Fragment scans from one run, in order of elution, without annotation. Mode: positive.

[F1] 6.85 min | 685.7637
strong (>30%): 685.7635
medium (5-30%): 133.0605 528.4170 683.4247
weak (<5%): 117.0603 144.0540 168.0775 170.0768 204.0796 215.0981 319.1402 388.2801 436.2384 510.4082 547.2706 585.3394 623.3677 682.4475 683.4924 683.7624

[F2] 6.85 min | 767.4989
strong (>30%): 767.4995
medium (5-30%): 168.0823
weak (<5%): 109.0742 158.0792 166.0604 355.0671 357.2032 763.9236

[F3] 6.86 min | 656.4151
strong (>30%): 656.4130
medium (5-30%): 144.0540 474.3790
weak (<5%): 177.0921 188.0836 236.1380 337.0928 375.1898 402.2828 403.2787 420.2945 456.3683 457.3640 462.8102 475.3777 612.0530 647.7387 652.8538 653.3717 654.0718 654.3648 654.3979 654.7322 654.7994

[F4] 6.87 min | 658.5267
strong (>30%): 474.3734 656.0786 656.4122 656.7474 658.5270
medium (5-30%): 236.1327 402.2772 420.2881 421.2884 456.3633 475.3749

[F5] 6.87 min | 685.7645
strong (>30%): 685.7627
medium (5-30%): 641.7459
weak (<5%): 85.0709 133.0617 144.0545 145.0784 175.1130 216.9069 323.2513 335.2115 490.2646 601.9999 641.4020 642.0707 664.4037 670.7620 682.2771 682.4208 683.3107 683.3889 683.4374

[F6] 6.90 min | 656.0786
strong (>30%): 656.0755
medium (5-30%): 133.0628 311.1915 420.2935 519.2255 653.2949 653.3544 654.4135
weak (<5%): 341.1983 435.2162 523.2366 563.4075 573.5896 626.3171

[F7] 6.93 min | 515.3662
strong (>30%): 515.3669
medium (5-30%): 256.2481 513.3459
weak (<5%): 80.9207 398.2672 513.5134

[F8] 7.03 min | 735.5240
strong (>30%): 735.5242
weak (<5%): 200.9326 330.9037 398.1431 733.4349 733.5334

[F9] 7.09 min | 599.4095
strong (>30%): 109.0739 119.0580 131.0614 133.0731 147.0584 161.0751 171.0941 200.9351 221.1410
medium (5-30%): 93.0410 110.0775 117.0433 120.0646 135.0523 137.0720 143.0617 145.0788 148.0600 149.0710 157.0788 159.0618 175.0951 191.1245 195.0979 199.1298 207.0979 208.1101 221.1151 223.1321 232.1089 243.0984 248.1378 261.1494 327.1908 411.2624 567.2467

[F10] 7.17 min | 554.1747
strong (>30%): 223.0470 225.0269 284.9970 299.0497 355.0606 356.0612
medium (5-30%): 73.0148 207.0141 224.0477 226.0276 266.9854 281.0379 282.0396 285.9974 286.9966 297.0695 300.0509 301.0469 303.0091 357.0595 359.0187 371.0933 372.0926 373.0854
weak (<5%): 267.9877 288.0391

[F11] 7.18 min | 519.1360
strong (>30%): 149.0220 167.0346 281.0384 299.0495 300.0508
medium (5-30%): 73.0153 147.0426 223.0464 225.0258 239.0796 282.0388 283.0274 301.0484 326.9554 344.9682 345.9667 359.0205 415.0311
weak (<5%): 91.0290 150.0222 168.0348 221.0668 265.0077 266.9848 346.9650 360.0215

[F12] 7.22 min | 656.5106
strong (>30%): 656.5135
medium (5-30%): 474.3765
weak (<5%): 155.0660 158.9396 198.1244 236.1314 264.9153 418.2665 425.2852 475.3800 654.4004 654.4796

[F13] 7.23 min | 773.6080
strong (>30%): 773.6094
medium (5-30%): 116.0435 380.3069 381.3095 439.3881 440.3864 771.5527 771.5869
weak (<5%): 140.0812 169.1845 184.8703 226.9337 457.3971 630.4666 633.4910 755.5875 756.6036 770.3850 770.4508 770.5345 770.5833

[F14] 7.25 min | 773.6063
strong (>30%): 773.6049
medium (5-30%): 380.3090 381.3160 630.4697 631.4698 755.5895 756.5971 770.5820 771.5922
weak (<5%): 80.9180 111.0516 158.9422 320.8646 334.3003 439.3832 440.3916 737.5888 769.6375

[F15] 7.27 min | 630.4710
strong (>30%): 612.4619 630.4721
medium (5-30%): 368.3233 613.4581
weak (<5%): 90.9474 158.9453 172.0965 304.9067 369.3291 440.3688 559.1234 587.2366 614.4751 627.4995

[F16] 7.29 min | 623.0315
strong (>30%): 477.9852 540.0038 623.0323
medium (5-30%): 289.9320 331.9442 351.9509 393.9629 413.9695 415.9654 455.9844 457.9781 475.9892 478.9859 541.0036 558.0162
weak (<5%): 125.9656 269.9232 291.9257 329.9495 395.9583 559.0222

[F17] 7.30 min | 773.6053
strong (>30%): 380.3075 773.6078
medium (5-30%): 381.3150 439.3867 635.4965 771.5929
weak (<5%): 128.9274 226.9399 265.2364 282.2624 398.8859 636.5138 770.5585

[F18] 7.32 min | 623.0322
strong (>30%): 477.9855 540.0040 623.0320
medium (5-30%): 289.9310 331.9418 351.9509 393.9637 413.9705 415.9658 455.9813 475.9904 541.0083 558.0134
weak (<5%): 269.9237 290.9150 333.9381 353.9453 457.9791 478.9846

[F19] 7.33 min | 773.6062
strong (>30%): 380.3083 773.6061
medium (5-30%): 381.3062 439.3783 771.5922
weak (<5%): 107.0584 116.0420 218.8980 226.9322 341.2896 359.2136 378.3028 398.3159 415.2749 417.2852 440.3920 558.0265 755.5918 756.5973 770.5671 771.1943

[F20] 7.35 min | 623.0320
strong (>30%): 477.9861 540.0038 623.0322
medium (5-30%): 331.9422 351.9520 393.9625 413.9726 415.9663 455.9824 457.9811 475.9892 541.0063 558.0148
weak (<5%): 289.9319 353.9473 395.9579

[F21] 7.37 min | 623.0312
strong (>30%): 477.9843 540.0037 623.0317
medium (5-30%): 289.9315 331.9422 351.9521 393.9634 413.9713 415.9667 455.9834 475.9911 541.0076 558.0155
weak (<5%): 269.9227 457.9784 478.9848 559.0177

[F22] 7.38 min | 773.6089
strong (>30%): 773.6075
medium (5-30%): 116.0448 380.3084 381.3102 439.3857 771.5963
weak (<5%): 111.0888 177.0746 204.0379 265.2376 294.8665 336.3233 352.1675 362.2963 382.3119 398.3221 399.2610 440.3849 755.6049 756.5995 770.5782

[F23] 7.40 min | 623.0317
strong (>30%): 477.9858 540.0037 623.0319
medium (5-30%): 289.9309 331.9441 351.9503 393.9643 413.9700 415.9654 455.9833 457.9818 475.9903 541.0067 558.0161
weak (<5%): 269.9211 287.9361 333.9393 373.9568 478.9857

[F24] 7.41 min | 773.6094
strong (>30%): 380.3079 773.6071
medium (5-30%): 381.3123
weak (<5%): 116.0456 265.2395 334.3018 382.3187 398.3153 439.3873 440.3849 755.5952 771.6094

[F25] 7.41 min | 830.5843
strong (>30%): 830.5822
medium (5-30%): 829.0377
weak (<5%): 158.9410 460.3896 747.0208 798.5562 799.5598 828.5862

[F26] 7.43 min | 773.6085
strong (>30%): 380.3076 773.6077
medium (5-30%): 381.3125 439.3833
weak (<5%): 116.0453 402.2921 417.3785 440.3890 457.3943 635.5008 637.5270 669.4844 770.5835 771.5885 771.6357

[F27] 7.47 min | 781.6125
strong (>30%): 402.2961 779.5970 781.6127
medium (5-30%): 116.0452 145.0791 158.9418 252.8605 403.2964 748.5353 763.6017 764.6058 778.5715 778.6048 779.5334
weak (<5%): 242.8324 284.7987 378.9109 461.3706 476.3434 482.3868 644.0168 778.5239

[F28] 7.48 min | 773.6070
strong (>30%): 380.3100 773.6053
medium (5-30%): 116.0444 158.9413 200.9329 381.3163 439.3864 440.3914 635.4928 770.5847
weak (<5%): 152.0443 184.8710 227.1032 237.1249 265.2406 293.1282 353.1997 755.6046 771.6041

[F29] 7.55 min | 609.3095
strong (>30%): 549.2471 609.3070
medium (5-30%): 184.8720 200.9339 336.9187 449.2301 523.2688 524.2759 539.2637 540.2705 550.2556 606.4732 607.4023 607.4819
weak (<5%): 162.8885 218.9017 221.1351 335.1408 476.2083 521.2521 522.2533 538.2606 541.2703 581.3166

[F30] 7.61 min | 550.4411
strong (>30%): 550.4423
medium (5-30%): 105.0421 184.8683 226.8645 238.1462 461.2319 533.2521 548.4265 548.4826
weak (<5%): 548.3492

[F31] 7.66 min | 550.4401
strong (>30%): 550.4404
medium (5-30%): 105.0432 158.9447 184.8681 312.3347 346.7788 440.3339 533.2529 548.4240

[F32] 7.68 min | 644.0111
strong (>30%): 573.2115 588.2358 600.2015
medium (5-30%): 79.0236 137.1093 184.8679 232.8900 264.2549 280.2604 346.7721 501.4825 502.5040 518.4900 520.5062 528.2097 541.1891 574.2142 583.2004 584.1993 589.2460 616.2446 640.4596 640.5327 641.4949 642.4358 642.4939

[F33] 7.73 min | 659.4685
strong (>30%): 656.5040 659.4712
medium (5-30%): 184.8672 226.9378 252.8636 284.8091 320.8470 657.5076 657.5551
weak (<5%): 282.8185 316.8233 361.0160 615.4798

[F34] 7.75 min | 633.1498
strong (>30%): 633.1492
medium (5-30%): 630.4905
weak (<5%): 105.0419 175.0096 184.8699 224.0433 226.8552 226.9532 284.8047 346.7919 356.0604 357.0597 357.1945 472.2181 498.2051 515.2191 531.2043 532.2069 533.2241 548.2450 631.4891

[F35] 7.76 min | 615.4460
strong (>30%): 284.9975 355.0593 356.0607 357.0600 615.4445
medium (5-30%): 73.0157 119.0628 149.0215 158.9446 184.8706 207.0119 223.0450 224.0502 225.0356 226.0253 227.0260 252.8618 266.9900 267.9883 268.9695 285.9994 286.9938 287.9991 299.0490 300.0467 301.0518 342.9974 358.0555 359.0188 360.0223 361.0243 371.0927 372.0967 373.0907 374.0873 612.5029

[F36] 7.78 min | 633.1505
strong (>30%): 633.1499
weak (<5%): 223.0463 224.0469 225.0434 284.9973 286.9955 299.0510 300.0516 301.0475 355.0597 356.0604 357.0593 358.0586 361.0190 373.0905

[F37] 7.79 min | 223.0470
strong (>30%): 190.9818 207.0143 208.9936
medium (5-30%): 151.0023 169.0142 191.9821 192.9792 196.9582 208.0140 209.9947 210.9899
weak (<5%): 73.0148

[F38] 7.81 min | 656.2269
strong (>30%): 223.0470 355.0595 356.0590 371.0916
medium (5-30%): 73.0121 149.0212 167.0349 211.0020 221.0677 224.0475 225.0260 239.0800 266.9832 281.0374 283.0354 284.9956 285.9987 297.0726 299.0501 300.0515 303.0066 357.0618 359.0178 360.0229 372.0923 429.0810 430.0927 467.0967 468.0931 469.0925 541.1170 542.1157 615.1354 617.1352 654.4960
weak (<5%): 616.1367

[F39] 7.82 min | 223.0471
strong (>30%): 190.9822 207.0143 208.9938
medium (5-30%): 73.0149 151.0011 169.0127 191.9827 196.9548 208.0152 209.9946 210.9909
weak (<5%): 180.9586 189.0019 192.9807 214.9674

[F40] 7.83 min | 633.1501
strong (>30%): 633.1495
weak (<5%): 223.0458 224.0506 227.0231 284.9956 299.0489 301.0488 355.0606 356.0594 357.0603 358.0558 361.0162 373.0941 630.4854

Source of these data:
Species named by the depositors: Rivulariaceae
MS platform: maXis
Method: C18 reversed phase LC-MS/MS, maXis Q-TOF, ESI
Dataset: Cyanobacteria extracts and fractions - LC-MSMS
